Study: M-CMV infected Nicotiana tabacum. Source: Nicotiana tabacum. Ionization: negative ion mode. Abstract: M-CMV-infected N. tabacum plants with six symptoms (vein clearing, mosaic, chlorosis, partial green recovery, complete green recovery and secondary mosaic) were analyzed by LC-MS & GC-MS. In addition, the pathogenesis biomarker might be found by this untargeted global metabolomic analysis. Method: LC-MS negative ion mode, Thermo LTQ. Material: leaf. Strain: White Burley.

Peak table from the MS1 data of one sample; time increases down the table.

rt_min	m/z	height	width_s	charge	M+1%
4.87	363.2	1.2e3	12	-	-
4.87	637.3	9.4e2	2	-	-
4.87	220.2	8.0e2	13	-	-
4.87	694.3	3.7e3	4	1	19
4.87	400.9	2.3e3	8	-	-
4.87	584.2	1.5e3	5	-	-
4.87	957.5	1.4e3	4	-	-
4.87	282.3	1.2e3	6	-	-
4.87	585.1	9.6e2	3	-	-
4.87	611.3	8.0e2	6	-	-
4.88	482.5	4.6e3	2	-	-
4.88	521.4	4.3e3	3	1	36
4.88	619.4	4.1e3	2	1	52
4.88	589.0	2.6e3	3	1	26
4.88	489.3	1.6e3	4	1	50
4.88	282.6	1.1e3	5	-	-
4.88	504.6	9.6e2	9	-	-
4.88	551.4	8.6e2	7	-	-
4.88	683.3	7.7e2	6	-	-
4.89	505.4	4.2e3	3	1	28
4.89	254.3	1.8e3	3	-	-
4.89	415.1	1.3e3	7	-	-
4.89	550.4	1.3e3	4	-	-
4.89	374.3	1.2e3	7	-	-
4.89	357.3	1.1e3	2	-	-
4.89	427.1	1.0e3	2	-	-
4.89	583.7	9.5e2	2	-	-
4.89	413.2	8.3e2	7	-	-
4.90	423.3	5.7e3	2	1	41
4.90	482.8	4.5e3	3	-	-
4.90	425.2	3.6e3	3	-	-
4.90	335.3	1.5e3	3	-	-
4.90	588.3	9.4e2	4	-	-
4.90	754.1	7.6e2	4	-	-
4.91	325.3	5.2e3	2	-	-
4.91	349.4	4.8e3	2	-	-
4.91	380.0	3.1e3	2	-	-
4.91	350.4	1.9e3	2	-	-
4.91	120.1	1.8e3	10	-	-
4.91	382.1	1.8e3	3	-	-
4.91	699.1	1.5e3	3	-	-
4.91	604.6	9.4e2	5	-	-
4.91	567.1	7.6e2	5	-	-
4.91	383.1	7.5e2	2	-	-
4.91	920.7	7.4e2	2	1	70
4.91	627.6	7.3e2	9	-	-
4.91	399.0	3.0e3	1	-	-
4.91	381.1	2.2e3	3	-	-
4.91	332.6	2.1e3	4	-	-
4.91	645.4	2.0e3	3	1	34
4.91	440.6	1.7e3	8	-	-
4.91	339.4	1.6e3	3	-	-
4.91	697.1	1.5e3	3	-	-
4.91	410.2	1.4e3	3	-	-
4.91	406.1	9.4e2	3	-	-
4.91	84.0	7.8e2	8	-	-
4.91	547.3	7.7e2	9	-	-
4.92	667.4	3.4e3	2	-	-
4.92	339.2	2.0e3	3	1	37
4.92	647.5	1.2e3	3	-	-
4.92	640.5	9.8e2	5	-	-
4.92	370.5	9.7e2	4	-	-
4.92	609.3	8.6e2	13	1	49
4.92	716.3	8.0e2	4	-	-
4.93	759.4	2.6e3	1	1	59
4.93	264.5	1.9e3	6	-	-
4.93	393.2	1.6e3	4	-	-
4.93	261.1	1.0e3	31	-	-
4.93	791.7	1.0e3	3	-	-
4.93	520.9	1.0e3	4	-	-
4.93	448.4	8.8e2	3	-	-
4.93	781.4	7.9e2	3	-	-
4.94	503.3	2.4e3	2	-	-
4.94	321.3	1.7e3	3	-	-
4.94	551.2	1.7e3	2	1	39
4.94	607.3	1.4e3	3	-	-
4.94	378.9	1.2e3	4	-	-
4.94	452.7	1.1e3	5	-	-
4.94	682.7	8.6e2	4	-	-
4.94	671.4	8.3e2	7	-	-
4.94	605.4	7.5e2	6	-	-
4.95	337.2	5.1e3	2	-	-
4.95	435.5	2.8e3	2	-	-
4.95	344.4	2.4e3	2	-	-
4.95	364.4	1.2e3	9	-	-
4.95	272.7	1.1e3	9	-	-
4.95	801.6	1.0e3	2	-	-
4.95	691.5	9.4e2	8	-	-
4.95	915.6	7.6e2	7	-	-
4.95	334.6	2.7e3	6	-	-
4.95	160.2	2.5e3	3	-	-
4.95	301.3	2.2e3	2	-	-
4.95	715.2	1.8e3	3	-	-
4.95	154.1	1.5e3	40	-	-
4.95	708.4	1.4e3	6	-	-
4.95	204.2	1.3e3	8	-	-
4.95	391.0	1.3e3	5	-	-
4.95	803.5	1.2e3	1	-	-
4.95	342.4	1.1e3	5	-	-
4.95	511.3	9.7e2	6	-	-
